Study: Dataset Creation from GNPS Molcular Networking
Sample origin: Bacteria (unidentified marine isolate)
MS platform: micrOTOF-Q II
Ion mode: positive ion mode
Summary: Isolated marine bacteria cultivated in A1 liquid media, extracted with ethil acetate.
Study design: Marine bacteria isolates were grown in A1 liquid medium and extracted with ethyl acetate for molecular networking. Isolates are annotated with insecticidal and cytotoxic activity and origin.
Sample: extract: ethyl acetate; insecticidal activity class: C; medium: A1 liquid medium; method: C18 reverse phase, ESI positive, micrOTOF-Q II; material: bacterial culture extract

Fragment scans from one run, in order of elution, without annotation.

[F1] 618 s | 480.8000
{"peak_list": [[105.031, 49], [125.054, 43], [133.071, 40], [135.058, 68], [257.077, 92], [258.122, 51], [272.094, 45], [277.158, 63], [297.124, 54], [298.091, 45], [311.093, 42], [314.120, 40], [315.123, 41], [316.201, 50], [323.167, 46], [334.210, 40], [351.113, 46], [356.042, 53], [380.113, 51], [389.160, 47], [394.101, 40], [402.127, 64], [424.122, 44], [463.217, 43], [464.210, 44], [476.060, 40], [478.271, 79], [479.259, 100]]}

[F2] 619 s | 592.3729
{"peak_list": [[114.091, 7], [130.054, 8], [133.083, 9], [261.145, 8], [273.098, 6], [276.998, 9], [321.121, 7], [327.191, 19], [341.098, 7], [345.128, 7], [355.145, 9], [363.173, 9], [365.117, 8], [365.186, 10], [366.159, 100], [367.172, 21], [368.130, 11], [368.207, 7], [369.175, 10], [371.231, 8], [415.265, 9], [447.160, 7], [520.315, 17], [573.214, 8], [574.259, 7], [577.220, 8], [590.156, 7], [590.338, 9]]}

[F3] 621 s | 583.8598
{"peak_list": [[101.058, 52], [102.044, 38], [114.093, 63], [120.080, 43], [123.076, 48], [133.077, 78], [257.054, 38], [259.100, 45], [283.171, 43], [303.074, 52], [304.082, 38], [307.120, 47], [314.105, 47], [316.162, 39], [322.152, 50], [338.070, 48], [340.137, 59], [356.122, 55], [357.167, 66], [360.167, 52], [391.090, 45], [411.038, 43], [459.265, 46], [485.296, 41], [549.208, 43], [567.326, 41], [581.325, 80], [582.294, 100]]}

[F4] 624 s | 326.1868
{"peak_list": [[97.039, 2], [106.071, 1], [107.053, 2], [109.081, 3], [116.065, 2], [123.056, 2], [124.060, 4], [125.069, 8], [130.061, 4], [132.037, 2], [137.103, 6], [146.056, 2], [181.132, 1], [263.071, 3], [265.153, 1], [270.119, 2], [281.097, 2], [284.130, 4], [285.141, 2], [295.078, 2], [297.147, 1], [298.190, 18], [299.192, 3], [309.093, 2], [309.239, 3], [310.100, 2], [324.126, 4], [326.183, 100]]}

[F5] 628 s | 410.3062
{"peak_list": [[98.093, 9], [99.096, 1], [350.284, 7], [351.284, 1], [378.274, 1], [380.257, 1], [382.310, 1], [394.271, 3], [395.281, 22], [396.285, 6], [397.285, 1], [408.287, 1], [410.306, 100]]}

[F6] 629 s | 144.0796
{"peak_list": [[113.025, 100], [115.043, 58], [116.067, 36]]}

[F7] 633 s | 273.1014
{"peak_list": [[91.050, 36], [92.052, 5], [115.057, 1], [116.048, 2], [128.048, 3], [129.062, 1], [130.062, 3], [255.095, 5], [256.097, 9], [271.088, 7], [273.102, 100]]}

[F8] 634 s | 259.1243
{"peak_list": [[91.051, 6], [92.055, 1], [104.059, 1], [113.062, 1], [115.054, 2], [117.057, 1], [127.053, 3], [128.052, 2], [129.050, 1], [130.059, 1], [140.048, 1], [141.058, 1], [145.061, 1], [146.057, 1], [147.068, 1], [153.053, 1], [154.069, 10], [155.061, 5], [168.078, 1], [180.064, 1], [181.079, 1], [182.078, 1], [256.098, 2], [257.101, 2], [259.122, 100]]}

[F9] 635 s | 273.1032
{"peak_list": [[91.051, 30], [92.053, 3], [115.050, 1], [116.049, 1], [117.055, 1], [128.043, 2], [129.050, 1], [130.066, 2], [146.063, 1], [255.096, 4], [256.102, 8], [257.101, 3], [271.085, 4], [273.101, 100]]}

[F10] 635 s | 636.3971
{"peak_list": [[133.089, 30], [259.122, 18], [270.088, 22], [273.113, 22], [274.096, 17], [283.182, 19], [316.153, 26], [319.129, 15], [324.108, 17], [327.202, 39], [336.113, 20], [391.081, 20], [397.268, 22], [410.307, 100], [411.309, 51], [415.121, 18], [415.245, 20], [419.178, 26], [429.187, 18], [459.259, 20], [462.143, 18], [503.302, 19], [596.181, 15], [599.236, 16], [619.375, 21], [620.405, 15], [634.296, 33], [636.404, 28]]}

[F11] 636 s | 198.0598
{"peak_list": [[91.050, 8], [95.081, 8], [96.076, 7], [97.044, 8], [98.053, 9], [100.074, 17], [107.046, 7], [111.070, 15], [115.052, 100], [116.053, 15], [118.062, 11], [120.068, 6], [124.110, 6], [125.019, 6], [128.058, 11], [129.984, 8], [135.026, 7], [142.061, 18], [168.071, 11]]}

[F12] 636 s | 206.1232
{"peak_list": [[90.950, 9], [91.042, 28], [94.034, 14], [103.051, 100], [104.079, 19], [104.972, 8], [105.060, 35], [106.061, 33], [107.046, 24], [108.061, 24], [115.052, 30], [118.071, 28], [118.998, 8], [122.068, 18], [128.091, 20], [143.072, 28], [144.098, 27], [145.084, 24], [146.090, 34], [160.061, 24]]}

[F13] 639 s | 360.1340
{"peak_list": [[98.090, 14], [105.065, 9], [107.051, 9], [120.038, 22], [129.004, 8], [130.064, 25], [145.101, 8], [155.067, 9], [162.032, 8], [207.845, 7], [285.064, 8], [287.157, 9], [297.175, 18], [300.163, 16], [305.149, 8], [314.167, 56], [315.158, 21], [316.143, 9], [323.153, 12], [324.123, 9], [342.117, 30], [342.236, 8], [344.104, 13], [344.218, 11], [345.074, 9], [358.184, 27], [358.300, 8], [360.134, 100]]}

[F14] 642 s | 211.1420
{"peak_list": [[91.012, 15], [92.039, 31], [93.063, 36], [94.023, 26], [98.055, 100], [98.947, 14], [103.054, 25], [107.103, 44], [108.101, 37], [109.068, 6], [114.099, 34], [114.995, 6], [115.051, 90], [117.052, 7], [117.131, 13], [118.061, 22], [120.035, 23], [122.000, 4], [127.133, 4], [135.070, 28], [138.128, 49], [139.065, 23], [154.070, 46], [183.157, 20], [184.149, 19]]}

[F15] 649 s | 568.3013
{"peak_list": [[100.032, 5], [114.092, 9], [282.183, 9], [298.119, 5], [300.188, 40], [301.201, 9], [314.174, 6], [389.207, 5], [399.264, 23], [400.261, 6], [411.213, 15], [427.257, 9], [454.199, 5], [455.214, 9], [468.312, 10], [478.282, 7], [479.273, 6], [496.312, 100], [497.319, 26], [504.211, 5], [507.300, 5], [521.279, 7], [524.302, 64], [525.299, 8], [540.306, 7], [551.227, 6], [566.206, 6], [568.293, 45]]}

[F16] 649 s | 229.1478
{"peak_list": [[86.057, 33], [91.050, 100], [94.067, 48], [102.052, 19], [104.054, 42], [105.060, 54], [106.045, 36], [107.068, 53], [109.100, 83], [111.035, 56], [114.082, 36], [115.052, 91], [116.057, 38], [119.089, 32], [123.045, 34], [130.049, 50], [136.049, 47], [141.050, 50], [143.003, 16], [158.890, 22], [223.969, 9], [227.145, 41]]}

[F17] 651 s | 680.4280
{"peak_list": [[273.114, 40], [281.125, 61], [296.124, 76], [309.192, 46], [318.160, 42], [319.053, 45], [327.205, 45], [345.197, 42], [353.212, 57], [360.139, 48], [369.173, 45], [371.153, 73], [372.031, 40], [373.115, 42], [388.242, 44], [390.242, 45], [395.207, 58], [398.236, 66], [409.244, 52], [429.152, 53], [453.107, 42], [459.256, 42], [576.356, 45], [628.238, 42], [661.261, 67], [663.441, 48], [665.292, 61], [678.336, 100]]}

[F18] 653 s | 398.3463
{"peak_list": [[98.093, 100], [107.078, 13], [109.070, 11], [111.043, 7], [114.994, 7], [117.069, 6], [130.065, 19], [131.091, 8], [132.052, 6], [136.061, 14], [282.078, 7], [292.140, 13], [308.144, 9], [316.337, 7], [320.973, 7], [326.085, 9], [327.123, 8], [340.075, 7], [351.140, 11], [366.325, 8], [369.080, 6], [378.170, 8], [379.180, 12], [380.085, 6], [381.164, 8], [382.302, 15], [383.089, 9], [396.172, 22]]}

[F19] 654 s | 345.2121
{"peak_list": [[91.050, 56], [96.051, 21], [107.044, 56], [110.071, 22], [120.041, 100], [127.036, 20], [128.049, 61], [130.060, 84], [135.091, 20], [142.018, 22], [147.093, 19], [215.081, 20], [237.166, 19], [258.072, 19], [267.171, 35], [273.113, 20], [285.132, 25], [291.179, 22], [297.137, 21], [299.119, 22], [311.162, 19], [312.110, 62], [316.173, 27], [319.151, 20], [327.150, 43], [328.179, 34], [329.165, 41], [343.198, 58]]}

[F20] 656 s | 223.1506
{"peak_list": [[89.057, 20], [92.052, 21], [97.033, 24], [100.070, 17], [103.054, 17], [105.027, 46], [107.067, 40], [108.068, 20], [109.073, 19], [110.059, 100], [114.076, 17], [116.054, 21], [117.055, 79], [118.060, 17], [120.032, 29], [121.058, 42], [122.089, 26], [122.992, 18], [130.069, 32], [132.074, 20], [133.088, 21], [134.112, 21], [137.065, 20], [145.060, 23], [151.090, 20], [152.092, 17], [167.158, 51], [195.147, 50]]}

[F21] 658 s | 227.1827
{"peak_list": [[86.091, 11], [87.097, 4], [95.086, 4], [96.076, 5], [97.057, 5], [98.093, 30], [108.078, 3], [110.090, 6], [112.110, 3], [113.032, 6], [114.090, 100], [115.089, 6], [126.091, 4], [154.158, 31], [155.159, 5], [182.153, 6], [199.194, 3], [227.182, 4]]}

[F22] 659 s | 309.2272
{"peak_list": [[102.054, 29], [103.047, 54], [105.083, 30], [108.066, 40], [115.063, 33], [116.043, 68], [119.075, 100], [120.077, 29], [123.075, 31], [128.054, 42], [129.067, 45], [132.095, 30], [137.102, 29], [146.067, 31], [183.111, 32], [259.121, 46], [263.096, 30], [273.127, 29], [279.134, 33], [280.143, 31], [283.109, 29], [285.120, 33], [290.129, 70], [292.099, 61], [293.125, 48], [294.137, 40], [301.144, 30], [307.127, 98]]}

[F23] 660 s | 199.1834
{"peak_list": [[89.027, 30], [91.048, 93], [92.046, 25], [94.065, 70], [96.045, 37], [97.037, 49], [103.064, 41], [105.068, 88], [114.943, 22], [121.066, 100], [130.062, 5], [141.047, 36], [153.129, 21], [155.948, 9]]}

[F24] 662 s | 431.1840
{"peak_list": [[130.063, 6], [156.076, 14], [269.108, 5], [270.101, 22], [271.104, 6], [284.116, 13], [285.124, 100], [286.126, 16], [429.175, 6], [429.321, 4]]}

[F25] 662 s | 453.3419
{"peak_list": [[86.091, 5], [95.079, 4], [96.075, 8], [98.094, 34], [105.057, 4], [109.067, 4], [112.108, 8], [113.037, 5], [114.090, 100], [115.089, 6], [126.090, 9], [128.048, 4], [131.052, 4], [154.156, 25], [227.177, 31], [265.086, 5], [268.212, 4], [289.156, 5], [311.115, 4], [323.101, 3], [353.145, 4], [381.217, 4], [391.100, 5], [421.259, 6], [434.195, 4], [437.204, 4], [438.191, 6], [451.213, 7]]}

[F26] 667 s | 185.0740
{"peak_list": [[90.035, 7], [97.058, 7], [102.035, 6], [103.052, 48], [103.849, 4], [111.092, 7], [113.038, 100], [113.967, 4], [114.032, 63], [115.055, 41], [116.035, 5], [118.068, 4], [119.044, 5], [129.082, 6], [130.063, 58], [130.156, 8], [131.074, 11], [132.051, 8], [140.048, 97], [141.048, 13], [142.068, 8], [157.076, 8], [159.054, 4], [167.066, 22], [168.072, 7], [181.096, 5], [183.112, 7], [185.076, 7]]}

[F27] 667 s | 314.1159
{"peak_list": [[91.051, 51], [94.016, 49], [98.092, 37], [106.056, 48], [111.063, 46], [115.043, 48], [118.035, 38], [120.081, 48], [121.061, 48], [123.069, 38], [125.916, 68], [130.072, 65], [147.090, 54], [162.061, 48], [171.061, 40], [254.062, 37], [256.083, 60], [266.109, 37], [270.104, 46], [277.151, 41], [278.163, 43], [279.121, 35], [284.207, 45], [295.163, 44], [296.158, 36], [297.093, 93], [298.117, 66], [312.133, 100]]}

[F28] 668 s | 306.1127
{"peak_list": [[91.055, 3], [106.072, 3], [116.052, 2], [117.054, 3], [118.045, 2], [120.067, 2], [122.083, 2], [129.051, 3], [130.061, 3], [143.058, 2], [145.043, 2], [147.100, 2], [260.144, 4], [262.163, 2], [270.104, 7], [274.085, 12], [275.091, 7], [285.122, 2], [288.114, 53], [289.116, 5], [290.121, 3], [304.167, 3], [306.113, 100]]}

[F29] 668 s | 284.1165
{"peak_list": [[82.101, 1], [92.064, 1], [103.047, 2], [106.064, 1], [107.060, 1], [113.098, 1], [115.053, 7], [116.054, 2], [117.050, 2], [118.045, 2], [119.087, 1], [130.070, 2], [131.089, 1], [133.046, 2], [136.036, 1], [140.050, 6], [141.064, 2], [142.055, 1], [149.046, 1], [257.104, 3], [265.222, 1], [266.109, 1], [267.077, 2], [268.066, 1], [270.085, 1], [271.105, 2], [282.113, 2], [284.116, 100]]}

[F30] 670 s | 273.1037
{"peak_list": [[101.034, 1], [102.043, 1], [103.052, 1], [104.049, 1], [115.051, 3], [116.048, 5], [117.057, 2], [128.049, 4], [129.051, 4], [130.063, 4], [134.062, 1], [140.045, 1], [143.070, 2], [144.048, 1], [146.057, 1], [154.064, 2], [167.073, 1], [217.093, 1], [243.096, 2], [244.095, 1], [245.103, 1], [253.070, 1], [254.077, 1], [255.091, 11], [256.097, 13], [257.098, 3], [271.087, 9], [273.102, 100]]}

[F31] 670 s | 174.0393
{"peak_list": [[74.061, 4], [91.050, 27], [101.041, 22], [102.043, 43], [103.047, 100], [105.066, 27], [112.061, 17], [113.025, 31], [126.037, 14], [129.079, 23], [130.058, 72], [130.863, 6], [131.052, 25], [174.039, 22]]}

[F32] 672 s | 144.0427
{"peak_list": [[113.024, 100], [113.144, 18], [114.028, 11]]}

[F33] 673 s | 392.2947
{"peak_list": [[105.039, 1], [121.032, 1], [125.119, 1], [149.025, 1], [150.121, 1], [259.137, 1], [328.210, 1], [334.125, 1], [334.237, 1], [348.257, 1], [349.275, 3], [356.182, 1], [362.247, 2], [363.242, 1], [364.294, 1], [365.295, 1], [376.255, 4], [377.270, 18], [378.271, 6], [390.173, 1], [392.293, 100]]}

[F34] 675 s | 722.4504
{"peak_list": [[109.103, 2], [114.088, 3], [120.075, 2], [273.107, 3], [296.098, 3], [299.125, 2], [309.108, 3], [343.198, 3], [386.161, 3], [396.160, 2], [398.158, 2], [412.310, 4], [414.326, 2], [415.171, 2], [420.169, 2], [445.181, 3], [446.236, 3], [461.132, 2], [463.196, 2], [464.118, 3], [494.917, 2], [540.141, 2], [688.235, 3], [704.431, 11], [705.431, 5], [719.403, 2], [720.225, 2], [722.443, 100]]}

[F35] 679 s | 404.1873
{"peak_list": [[107.053, 2], [136.080, 1], [249.098, 1], [266.126, 3], [267.137, 2], [282.126, 3], [288.101, 7], [289.107, 24], [290.113, 6], [300.131, 2], [301.133, 1], [302.116, 14], [303.122, 3], [386.155, 2], [387.177, 2], [389.235, 3], [390.226, 1], [402.187, 2], [404.188, 100]]}

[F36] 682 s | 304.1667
{"peak_list": [[91.049, 5], [94.063, 27], [95.066, 6], [96.077, 38], [98.042, 7], [103.052, 14], [104.047, 8], [105.071, 5], [112.064, 5], [113.031, 10], [113.105, 100], [114.109, 6], [116.057, 4], [117.093, 5], [118.065, 15], [120.049, 53], [128.048, 11], [132.044, 23], [141.101, 49], [142.105, 5], [169.091, 10], [211.108, 9], [258.138, 5], [261.152, 8], [262.155, 9], [287.118, 5], [288.107, 6], [299.134, 4]]}

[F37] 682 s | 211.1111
{"peak_list": [[89.039, 18], [91.050, 18], [96.073, 18], [98.056, 98], [102.029, 12], [106.084, 13], [107.083, 20], [108.040, 37], [109.083, 26], [111.111, 24], [112.858, 6], [114.085, 13], [115.051, 100], [116.049, 18], [116.952, 6], [122.089, 5], [125.069, 42], [127.078, 15], [140.049, 14], [156.073, 21], [167.067, 16]]}

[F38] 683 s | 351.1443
{"peak_list": [[97.068, 4], [98.092, 3], [103.051, 3], [107.045, 25], [120.039, 4], [121.100, 6], [130.062, 5], [147.104, 7], [151.100, 4], [158.053, 3], [256.036, 4], [257.939, 3], [264.155, 3], [266.174, 4], [270.129, 4], [271.079, 4], [273.087, 4], [290.016, 4], [295.100, 4], [297.135, 4], [299.161, 6], [317.118, 4], [321.124, 4], [333.122, 8], [335.217, 7], [336.106, 4], [349.180, 9], [351.142, 100]]}

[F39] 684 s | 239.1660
{"peak_list": [[91.046, 10], [95.084, 6], [98.056, 9], [103.048, 16], [105.029, 5], [110.058, 11], [114.040, 14], [115.053, 100], [116.055, 19], [117.058, 9], [119.011, 5], [128.056, 13], [129.053, 26], [130.062, 23], [131.064, 8], [133.077, 9], [134.123, 6], [140.070, 6], [141.055, 13], [142.064, 17], [148.977, 6], [154.066, 100], [155.070, 47], [156.064, 11], [169.071, 7], [181.074, 57], [182.083, 97], [183.082, 20]]}

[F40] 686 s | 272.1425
{"peak_list": [[104.057, 1], [106.062, 1], [111.068, 1], [115.053, 3], [116.053, 1], [117.055, 2], [122.026, 1], [128.051, 1], [130.059, 2], [130.156, 1], [140.057, 1], [144.044, 1], [154.066, 1], [165.047, 1], [175.978, 1], [176.049, 1], [230.116, 1], [243.093, 1], [244.123, 1], [253.063, 1], [254.962, 1], [255.093, 4], [256.108, 10], [257.109, 6], [258.125, 1], [269.121, 1], [270.131, 5], [272.144, 100]]}

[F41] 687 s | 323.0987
{"peak_list": [[91.047, 31], [103.045, 22], [107.052, 45], [111.009, 20], [112.038, 16], [116.053, 77], [117.052, 45], [118.067, 27], [120.045, 25], [130.064, 78], [134.055, 22], [144.043, 47], [157.064, 16], [215.076, 18], [266.056, 17], [268.097, 18], [274.978, 15], [275.096, 100], [276.083, 30], [279.167, 17], [294.158, 15], [303.065, 21], [304.075, 29], [305.142, 16], [306.103, 27], [307.141, 36], [312.081, 23], [321.210, 16]]}

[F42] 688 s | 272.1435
{"peak_list": [[91.047, 1], [95.084, 1], [111.054, 1], [114.061, 1], [115.053, 2], [116.058, 1], [117.063, 1], [120.139, 1], [121.067, 1], [126.052, 1], [127.043, 1], [128.057, 1], [140.060, 1], [142.062, 1], [165.064, 1], [166.064, 1], [243.097, 2], [244.104, 1], [254.097, 1], [255.087, 1], [256.109, 10], [257.115, 5], [269.109, 1], [270.124, 3], [272.142, 100]]}

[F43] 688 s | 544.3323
{"peak_list": [[99.041, 12], [130.064, 15], [260.105, 9], [261.163, 11], [273.100, 9], [283.140, 100], [284.144, 24], [289.164, 45], [291.073, 11], [298.124, 9], [302.202, 12], [333.184, 24], [334.111, 10], [336.036, 10], [374.159, 11], [377.200, 17], [398.331, 15], [413.178, 12], [421.242, 27], [465.261, 17], [509.293, 98], [510.289, 26], [525.219, 18], [527.286, 30], [528.305, 13], [530.183, 10], [542.229, 34], [544.332, 46]]}

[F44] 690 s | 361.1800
{"peak_list": [[103.050, 46], [105.063, 53], [106.073, 34], [109.060, 34], [115.051, 58], [120.045, 32], [130.059, 46], [131.093, 35], [132.039, 32], [167.060, 41], [173.146, 44], [267.099, 44], [272.127, 36], [285.124, 58], [287.086, 73], [289.091, 33], [303.157, 47], [304.786, 33], [325.183, 85], [327.126, 43], [333.118, 46], [341.175, 44], [342.129, 51], [342.298, 34], [344.040, 32], [345.139, 100], [346.203, 34], [359.192, 77]]}

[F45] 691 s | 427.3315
{"peak_list": [[91.049, 1], [98.092, 9], [120.076, 1], [127.129, 1], [144.077, 1], [294.139, 1], [314.275, 1], [328.306, 2], [329.298, 1], [330.315, 1], [342.279, 15], [343.271, 2], [354.256, 1], [356.291, 3], [370.307, 12], [371.309, 4], [372.318, 1], [381.286, 5], [382.158, 1], [395.314, 2], [407.181, 1], [408.264, 1], [409.159, 1], [411.183, 3], [412.315, 5], [425.184, 1], [425.325, 4], [427.327, 100]]}

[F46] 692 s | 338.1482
{"peak_list": [[91.052, 100], [103.055, 18], [105.064, 7], [116.053, 9], [118.064, 25], [120.076, 39], [122.064, 13], [130.065, 55], [132.050, 12], [146.061, 15], [158.057, 8], [204.101, 8], [245.090, 19], [246.097, 11], [261.161, 18], [272.170, 11], [275.102, 7], [284.127, 9], [296.132, 19], [306.124, 17], [307.142, 9], [318.118, 19], [319.130, 9], [320.166, 11], [321.112, 9], [322.166, 8], [336.167, 28], [338.152, 60]]}

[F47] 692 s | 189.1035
{"peak_list": [[93.052, 100], [96.090, 46], [103.056, 53], [103.859, 13], [104.058, 40], [105.054, 43], [106.053, 58], [107.070, 42], [113.984, 11], [115.047, 53], [117.063, 42], [120.066, 97], [130.061, 82], [131.046, 36], [133.062, 29], [144.072, 47], [145.073, 36], [146.073, 51], [148.056, 20], [155.073, 27]]}

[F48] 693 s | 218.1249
{"peak_list": [[89.028, 6], [91.052, 12], [98.055, 30], [99.070, 20], [100.070, 35], [103.050, 36], [104.043, 15], [105.028, 72], [106.072, 21], [107.095, 4], [112.075, 100], [115.055, 63], [117.061, 15], [119.046, 26], [128.962, 5], [129.066, 23], [140.115, 6], [159.141, 18], [163.060, 16]]}

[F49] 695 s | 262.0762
{"peak_list": [[91.051, 9], [97.061, 3], [103.053, 97], [104.055, 12], [105.064, 19], [113.034, 14], [114.052, 4], [115.050, 5], [117.057, 9], [120.078, 100], [121.079, 8], [262.078, 21]]}

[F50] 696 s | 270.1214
{"peak_list": [[89.030, 10], [97.002, 11], [100.074, 100], [104.056, 9], [105.023, 11], [111.051, 12], [113.082, 10], [115.055, 8], [116.043, 29], [117.046, 21], [118.064, 19], [123.082, 12], [129.061, 14], [130.063, 10], [134.052, 15], [135.090, 10], [143.063, 25], [226.127, 11], [227.097, 13], [243.100, 19], [249.166, 9], [254.022, 12], [255.970, 11], [256.114, 61], [266.096, 11], [267.101, 12], [268.137, 25], [270.119, 88]]}

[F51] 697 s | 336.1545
{"peak_list": [[91.049, 33], [94.064, 19], [97.061, 22], [105.034, 20], [106.066, 37], [113.046, 19], [120.043, 56], [121.081, 23], [130.067, 100], [141.066, 19], [161.030, 22], [168.092, 20], [218.067, 21], [249.163, 26], [261.104, 23], [271.131, 28], [273.128, 37], [281.139, 26], [286.085, 22], [289.095, 19], [292.149, 34], [301.052, 25], [303.109, 26], [317.177, 43], [319.090, 49], [326.703, 19], [334.154, 40], [336.153, 69]]}
